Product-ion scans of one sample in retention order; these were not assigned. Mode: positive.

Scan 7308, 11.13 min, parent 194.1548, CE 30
98.0602 1
135.0443 2
194.1547 100

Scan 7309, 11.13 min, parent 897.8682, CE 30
134.8868 100
258.2665 86
358.2273 90
761.4894 94

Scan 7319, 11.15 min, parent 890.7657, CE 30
145.4167 7
166.7574 8
183.6653 6
202.5405 10
278.9147 8
435.7734 7
890.7657 100

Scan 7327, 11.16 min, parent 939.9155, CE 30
71.0859 3
88.1124 100
304.1737 3

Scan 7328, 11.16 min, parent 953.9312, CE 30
85.1014 10
102.1281 100
198.0815 3

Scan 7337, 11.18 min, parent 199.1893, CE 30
74.0966 1
199.1894 100

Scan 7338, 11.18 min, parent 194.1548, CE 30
98.0603 1
135.0448 2
194.1546 100

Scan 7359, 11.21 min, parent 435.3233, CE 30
79.9732 83
222.1272 80
309.0026 81
390.6652 90
404.8362 100

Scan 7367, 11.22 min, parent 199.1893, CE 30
74.0966 1
199.1893 100

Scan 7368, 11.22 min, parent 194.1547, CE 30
98.0605 1
135.0446 2
194.1545 100

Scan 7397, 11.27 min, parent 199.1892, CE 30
74.0966 1
111.1175 1
199.1894 100

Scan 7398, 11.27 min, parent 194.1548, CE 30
98.0603 1
135.0445 2
194.1546 100

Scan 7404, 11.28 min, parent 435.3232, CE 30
114.1482 80
114.9945 85
116.9792 100

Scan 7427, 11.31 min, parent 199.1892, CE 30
74.0966 1
111.1173 1
199.1893 100

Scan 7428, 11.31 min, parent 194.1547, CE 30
98.0604 1
135.0446 2
194.1546 100

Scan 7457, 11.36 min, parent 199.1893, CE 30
74.0965 1
100.0759 1
199.1894 100

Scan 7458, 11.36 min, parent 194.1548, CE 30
98.0603 1
135.0447 3
194.1547 100

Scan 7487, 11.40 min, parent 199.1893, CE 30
74.0966 1
83.0857 1
100.0760 1
199.1893 100

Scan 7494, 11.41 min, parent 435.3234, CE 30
70.1946 74
80.6102 68
85.7817 90
86.3665 74
89.0354 90
96.8151 71
97.3716 74
104.3557 74
141.7280 67
202.5308 100
267.7508 69

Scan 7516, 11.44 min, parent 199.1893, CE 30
74.0967 1
83.0857 1
100.0762 1
199.1894 100

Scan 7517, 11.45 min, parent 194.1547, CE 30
98.0602 1
135.0444 2
194.1546 100

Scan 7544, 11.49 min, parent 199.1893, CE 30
74.0967 1
111.1171 1
199.1894 100

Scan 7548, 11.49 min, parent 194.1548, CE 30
98.0602 1
135.0444 2
194.1546 100

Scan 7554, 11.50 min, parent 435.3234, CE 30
72.0656 92
85.1012 100
92.9261 87
95.1240 75
127.1587 78
221.0324 92
270.8842 85
355.2778 84

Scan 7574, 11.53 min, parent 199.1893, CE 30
74.0965 1
111.1172 1
199.1894 100

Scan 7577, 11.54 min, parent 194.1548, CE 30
98.0603 1
135.0447 2
194.1546 100

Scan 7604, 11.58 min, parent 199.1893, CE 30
74.0967 1
199.1894 100

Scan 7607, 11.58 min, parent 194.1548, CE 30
98.0603 1
135.0445 2
194.1547 100

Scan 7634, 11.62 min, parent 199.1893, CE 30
74.0966 1
199.1893 100

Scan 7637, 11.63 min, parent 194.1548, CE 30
98.0603 1
135.0443 2
194.1547 100

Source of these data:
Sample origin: Homo sapiens
Acquired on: Thermo Q Exactive Plus Orbitrap
Material: jejunum lumen supernatant
Time: time point 4
Method: CSH, positive mode
Sample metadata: factor: Time point 4
Dataset: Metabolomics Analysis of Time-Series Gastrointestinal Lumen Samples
